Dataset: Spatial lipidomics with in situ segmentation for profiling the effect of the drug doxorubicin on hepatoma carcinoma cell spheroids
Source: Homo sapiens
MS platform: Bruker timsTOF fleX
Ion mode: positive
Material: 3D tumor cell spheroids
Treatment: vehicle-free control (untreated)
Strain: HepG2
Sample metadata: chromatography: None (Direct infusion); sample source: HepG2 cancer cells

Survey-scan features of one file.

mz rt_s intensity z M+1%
782.557 628 1.1e4 1 43
760.575 628 1.9e4 1 42
732.544 628 1.1e4 1 49
706.529 628 9.5e3 1 44
788.605 628 5.3e3 1 41
758.559 628 4.7e3 1 42
734.559 628 8.4e3 1 43
361.968 628 4.8e3 1 40
261.084 628 4.6e3 - -
239.103 628 3.6e3 - -
782.557 629 1.1e4 1 46
788.606 629 5.8e3 1 40
728.511 629 4.9e3 1 42
756.541 629 4.8e3 1 43
754.526 629 4.6e3 1 53
810.588 629 4.1e3 1 54
760.575 629 1.8e4 1 46
273.036 629 1.7e4 1 17
734.559 629 9.6e3 1 42
786.590 629 4.7e3 - -
758.559 629 4.1e3 1 43
273.036 629 1.3e4 - -
732.544 629 9.2e3 1 45
261.084 629 4.0e3 1 13
706.529 629 1.0e4 1 37
808.572 630 3.5e3 1 44
283.066 630 3.7e3 1 11
761.579 631 3.6e3 - -
786.591 631 3.5e3 1 46
361.967 632 6.1e3 1 39
395.111 633 1.8e4 1 14
261.084 633 6.3e3 1 10
239.103 633 5.6e3 1 10
283.065 634 3.6e3 - -
457.014 634 3.8e3 - -
760.575 634 1.5e4 1 47
732.544 634 1.1e4 1 46
786.591 634 7.2e3 1 51
758.560 634 5.4e3 1 40
754.526 635 6.8e3 1 41
783.560 635 4.6e3 - -
808.572 635 4.6e3 1 52
780.541 635 3.9e3 1 42
311.240 635 3.6e3 1 26
273.036 636 9.1e3 1 17
706.529 637 7.9e3 1 43
734.559 637 7.5e3 - -
788.605 637 4.8e3 1 42
273.036 637 1.4e4 1 19
361.967 637 3.8e3 - -
457.014 637 5.2e3 - -
273.036 638 1.7e4 1 15
782.557 638 1.0e4 - -
728.511 638 5.1e3 1 41
756.541 638 4.7e3 1 43
810.587 638 3.5e3 - -
311.240 638 3.7e3 - -
273.036 639 1.4e4 1 17
395.111 639 6.7e3 1 15
361.967 640 6.5e3 1 36
433.233 640 4.8e3 1 29
395.111 641 1.2e4 1 16
261.084 641 4.0e3 - -
239.103 641 4.7e3 1 10
273.036 642 1.2e4 - -
283.064 642 3.8e3 - -
273.035 643 1.2e4 1 20
732.545 643 8.0e3 - -
786.590 643 5.3e3 1 55
758.560 643 4.2e3 1 42
760.575 644 1.4e4 1 48
273.036 644 1.1e4 1 14
706.529 644 7.1e3 1 46
754.526 644 5.1e3 1 42
783.560 644 4.3e3 1 70
733.548 644 3.9e3 - -
361.967 644 3.6e3 1 27
782.557 645 1.1e4 - -
756.541 645 6.1e3 1 38
810.588 645 3.8e3 - -
273.036 645 1.2e4 1 14
361.967 645 3.7e3 - -
734.560 646 6.8e3 1 41
788.606 646 4.4e3 1 42
273.036 646 1.2e4 - -
728.511 646 4.8e3 - -
261.084 647 4.4e3 - -
395.111 647 7.5e3 1 13
283.066 647 3.9e3 1 10
273.036 648 2.0e4 1 16
361.968 648 4.0e3 1 35
760.575 649 6.8e3 1 43
732.545 649 5.9e3 - -
361.968 649 4.8e3 - -
357.973 649 5.0e3 1 28
247.085 649 4.7e3 1 17
203.059 649 3.7e3 1 15
184.070 649 1.5e4 - -
361.967 649 9.3e3 1 35
760.575 649 7.1e3 1 42
